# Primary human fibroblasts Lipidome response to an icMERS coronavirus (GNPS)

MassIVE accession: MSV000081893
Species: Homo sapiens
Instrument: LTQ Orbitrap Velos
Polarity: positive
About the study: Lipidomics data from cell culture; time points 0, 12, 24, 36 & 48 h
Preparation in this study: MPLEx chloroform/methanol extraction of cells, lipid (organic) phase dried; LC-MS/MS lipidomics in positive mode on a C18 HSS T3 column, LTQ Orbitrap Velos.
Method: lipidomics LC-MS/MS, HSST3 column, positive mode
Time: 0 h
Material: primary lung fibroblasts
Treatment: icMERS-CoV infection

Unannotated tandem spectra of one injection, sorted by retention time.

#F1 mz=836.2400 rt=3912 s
# MZ;Relative
267.0265;0.07
268.9948;0.10
281.0284;0.16
282.0658;0.13
283.0369;0.24
355.1031;0.46
356.1073;0.47
357.0911;1.00
358.0704;0.36
359.0793;0.34
431.1057;0.15
432.1033;0.08
433.1355;0.07
505.1834;0.16
506.1945;0.09
507.1635;0.14
581.2473;0.07
651.6504;0.07
776.6851;0.83
777.7255;0.51
817.8855;0.08
819.1466;0.15

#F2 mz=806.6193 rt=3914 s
# MZ;Relative
184.0073;0.56
420.4908;0.11
446.4091;0.07
476.6642;0.08
524.4023;0.07
534.6477;0.08
568.6854;0.06
623.7273;0.12
665.8173;0.82
682.8153;0.14
719.6604;0.15
732.7708;0.06
746.8558;0.15
747.7035;1.00
748.7059;0.15
762.9692;0.07
763.7004;0.22
771.6376;0.21
774.9113;0.14
776.8890;0.06
788.8945;0.77
789.8534;0.18

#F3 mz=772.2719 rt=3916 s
# MZ;Relative
147.0653;0.04
149.0445;0.60
167.0550;0.17
184.0728;0.62
207.0315;0.05
209.0111;0.03
221.0837;1.00
225.0423;0.80
227.0214;0.04
239.0942;0.63
281.0505;0.31
285.0089;0.03
295.1024;0.33
299.0611;0.51
309.2780;0.02
313.1131;0.07
355.0690;0.13
359.0274;0.03
369.1209;0.15

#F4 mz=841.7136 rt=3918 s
# MZ;Relative
184.0576;1.00
656.7311;0.09
700.7910;0.03
764.7682;0.02
781.8181;0.18
782.8008;0.34
783.8488;0.07
794.7535;0.04
805.8888;0.02
822.9049;0.06
823.8680;0.62
824.8022;0.05

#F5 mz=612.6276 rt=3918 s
# MZ;Relative
191.1113;0.06
221.0883;0.05
262.2558;0.15
264.3142;0.06
281.1612;0.05
283.2000;0.04
355.0635;0.51
356.0977;0.43
357.0861;1.00
358.1392;0.07
370.9868;0.05
373.1766;0.04
541.6671;0.04
547.7101;0.07
554.5830;0.10
555.6369;0.09
559.6675;0.04
577.6915;0.07
579.1284;0.10
593.7517;0.07
594.7426;0.46
595.6213;0.16

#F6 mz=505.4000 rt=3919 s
# MZ;Relative
109.0738;0.05
123.1138;0.06
125.1439;0.04
137.0448;0.05
151.1286;0.11
153.1492;0.04
169.1546;0.03
179.2090;0.06
193.2370;0.09
253.2840;0.05
281.2283;0.08
323.3409;0.05
417.3392;0.06
421.4883;0.13
431.4525;0.04
433.4818;0.04
447.5116;0.03
449.5324;0.08
463.4621;0.03
486.7528;0.06
487.5870;1.00
488.5577;0.06

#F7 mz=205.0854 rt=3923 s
# MZ;Relative
76.9489;0.04
96.0994;0.03
136.9378;0.03
149.1683;1.00
161.1513;0.14
162.1059;0.02
163.1978;0.21
164.0623;0.25
176.1541;0.06
177.2259;0.35
188.1275;0.15

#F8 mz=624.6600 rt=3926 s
# MZ;Relative
588.8087;0.06
605.8940;0.18
606.7957;1.00
607.6509;0.08

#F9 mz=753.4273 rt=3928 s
# MZ;Relative
340.0739;0.22
361.4347;0.36
362.4354;0.03
364.4053;0.03
379.4639;1.00
392.3387;0.11
393.3214;0.08
622.8056;0.03
695.9369;0.04
696.7740;0.10
697.7040;0.15
735.0349;0.11
736.2880;0.67

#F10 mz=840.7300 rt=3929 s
# MZ;Relative
124.9995;0.05
146.9812;0.24
184.0727;1.00
185.0770;0.04
207.9985;0.03
635.6481;0.04
656.6183;0.07
657.6290;0.24
775.5414;0.04
781.6196;0.02

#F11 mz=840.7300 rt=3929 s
# MZ;Relative
184.0731;0.05
655.7173;0.24
657.9022;0.04
660.7902;0.08
699.8682;0.05
753.0120;0.03
763.7555;0.05
780.8734;0.17
781.8081;1.00
782.8009;0.04
793.7347;0.12
797.8512;0.03
822.8729;0.56
823.8351;0.04

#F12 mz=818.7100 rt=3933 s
# MZ;Relative
184.0410;1.00
185.0108;0.25
186.0445;0.06
311.3503;0.15
633.7577;0.05
677.7712;0.07
758.7521;0.02
759.7137;0.03
800.8044;0.37
801.8073;0.05

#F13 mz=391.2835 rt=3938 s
# MZ;Relative
71.0716;0.07
113.0871;0.27
148.9875;0.75
167.0147;0.14
261.1593;0.19
279.1727;1.00
373.3969;0.06

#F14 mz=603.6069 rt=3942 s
# MZ;Relative
252.2691;0.07
253.2504;0.06
323.3290;0.06
337.2919;0.08
351.3340;0.09
365.3774;0.08
379.4065;0.10
393.4232;0.10
407.4331;0.12
421.4363;0.12
435.4794;0.14
449.5177;0.11
463.4928;0.12
477.5264;0.14
491.5689;0.10
505.5859;0.10
519.6273;0.14
533.5688;0.09
545.6128;0.06
547.6199;0.08
567.6447;0.12
585.6963;1.00

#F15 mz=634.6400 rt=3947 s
# MZ;Relative
264.2968;0.32
265.2934;0.40
266.2714;0.14
268.3198;0.02
282.2770;0.04
283.3202;0.05
369.4409;0.04
370.4428;0.03
602.7586;0.02
603.7713;0.04
604.7408;0.15
614.7859;0.02
615.7841;0.23
616.7269;1.00
617.4357;0.04

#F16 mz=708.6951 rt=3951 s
# MZ;Relative
407.3914;0.19
409.3841;0.85
411.4045;0.49
435.4762;0.08
437.4943;0.07
575.6548;0.07
580.5256;0.07
581.4539;0.23
582.5870;0.14
603.6332;0.56
621.8265;0.15
632.7110;0.50
645.8102;0.09
648.8640;0.08
650.6694;0.79
651.6833;0.17
652.6730;0.42
663.6754;0.12
673.7001;0.17
689.8291;0.18
690.8339;0.70
691.7520;1.00

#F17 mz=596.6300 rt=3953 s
# MZ;Relative
173.1102;0.11
201.0961;0.42
239.2366;0.11
267.2587;0.22
268.2903;0.28
269.3073;0.13
295.3235;0.24
297.3290;0.19
300.3318;0.08
301.3691;0.08
323.4032;0.09
324.3842;0.26
328.3299;0.07
356.3755;0.06
521.6992;0.06
536.4590;0.06
538.5308;0.04
560.6917;0.08
561.6605;0.20
577.7343;0.12
578.7040;0.60
579.6853;1.00

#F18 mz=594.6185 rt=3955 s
# MZ;Relative
239.2595;0.35
267.3093;0.89
268.0872;0.03
272.3069;0.06
295.3372;1.00
296.1862;0.04
300.3641;0.13
309.3597;0.17
310.3512;0.17
311.3569;0.03
323.3924;0.64
327.3677;0.06
328.3959;0.21
356.4367;0.12
534.6064;0.03
559.7292;0.03
575.7706;0.03
576.7341;0.26
577.6528;0.12

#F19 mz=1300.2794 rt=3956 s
# MZ;Relative
649.8760;0.22
666.6821;0.30
673.7832;0.21
676.7109;0.31
690.6456;0.23
696.8173;0.30
698.7423;0.44
718.5112;0.18
1010.0083;0.19
1099.0073;0.18
1144.0918;0.17
1164.1284;0.21
1227.1875;0.24
1229.1603;0.21
1241.1456;0.70
1243.3850;0.18
1257.0852;0.19
1267.6344;0.20
1269.2295;0.24
1271.5492;0.27
1283.4650;1.00
1284.3871;0.30

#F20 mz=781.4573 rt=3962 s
# MZ;Relative
340.0930;0.16
389.4626;0.42
407.4624;1.00
408.3213;0.02
763.1987;0.05
764.4120;0.34

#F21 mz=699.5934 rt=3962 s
# MZ;Relative
269.2817;0.04
357.3118;0.43
375.3059;0.14
385.2792;0.02
429.3736;1.00
447.3700;0.03
680.9094;0.04
681.7024;0.48

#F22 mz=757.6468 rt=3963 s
# MZ;Relative
184.1600;0.05
490.5686;0.06
503.2127;0.07
505.5913;0.03
616.7949;0.06
626.9229;0.07
640.7839;0.09
645.7534;0.06
672.7899;0.26
683.8777;0.04
697.7441;0.13
698.7780;0.11
699.7443;0.49
701.8577;0.06
711.9125;0.05
721.9213;0.08
725.8445;0.13
727.8698;0.04
729.7788;0.03
739.0128;0.10
739.8555;1.00
740.7769;0.07

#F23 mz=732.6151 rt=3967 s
# MZ;Relative
102.9846;0.10
120.9951;0.44
184.0726;1.00
193.0156;0.09

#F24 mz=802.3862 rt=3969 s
# MZ;Relative
184.0574;1.00
185.0698;0.07
519.7310;0.03
574.8658;0.03
661.7811;0.71
677.7970;0.03
685.8374;0.03
728.8654;0.03
739.9119;0.04
742.0109;0.07
742.8232;0.08
743.9541;0.05
744.7523;0.04
758.8304;0.03
759.7028;0.05
766.0343;0.03
766.8864;0.04
769.9512;0.04
770.8793;0.04
783.8940;0.45
784.8868;0.49
785.9310;0.05

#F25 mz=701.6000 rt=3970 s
# MZ;Relative
269.2760;0.06
357.3141;0.33
358.3371;0.45
359.3206;0.33
375.3463;0.11
376.3563;0.12
377.3283;0.11
386.3966;0.02
387.4418;0.03
429.3611;0.45
430.3849;0.86
431.3470;0.79
449.3853;0.02
641.7545;0.04
643.8826;0.04
665.7781;0.02
669.9171;0.02
681.9172;0.05
682.7691;0.60
683.7198;1.00
684.7529;0.04

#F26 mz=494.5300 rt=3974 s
# MZ;Relative
170.1849;0.08
242.2835;0.05
272.3225;0.06
295.3000;0.05
298.3094;0.05
309.2901;0.11
352.4333;0.07
354.4175;0.07
421.4824;0.04
434.4066;0.13
435.3821;0.04
436.5192;0.15
439.2665;0.76
442.0451;0.04
450.5110;0.06
452.4442;0.04
458.3825;0.05
463.7194;0.08
475.6900;0.13
476.5055;1.00
477.4976;0.38
478.2580;0.05

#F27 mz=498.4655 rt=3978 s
# MZ;Relative
268.2991;0.01
269.3023;0.01
479.5365;0.01
483.4376;0.01
498.4648;1.00

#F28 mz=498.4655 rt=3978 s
# MZ;Relative
479.6998;1.00
480.5449;0.94

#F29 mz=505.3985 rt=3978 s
# MZ;Relative
123.1608;0.07
125.0873;0.05
151.1295;0.11
165.2012;0.04
181.2292;0.03
221.2001;0.05
236.2738;0.09
251.2636;0.03
281.3056;0.07
283.1115;0.05
309.3600;0.06
379.3735;0.11
431.5075;0.03
433.4896;0.05
445.6660;0.07
460.5523;0.04
461.6962;0.04
463.5671;0.03
473.4294;0.12
475.7055;0.04
487.5755;1.00
488.5615;0.12

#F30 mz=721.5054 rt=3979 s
# MZ;Relative
95.0851;0.04
109.1009;0.03
123.1166;0.03
124.9996;0.04
184.0726;1.00
185.0763;0.08
197.1139;0.02
296.3295;0.03
327.0777;0.06
328.0804;0.04
397.2734;0.28
454.2191;0.04
594.3820;0.03
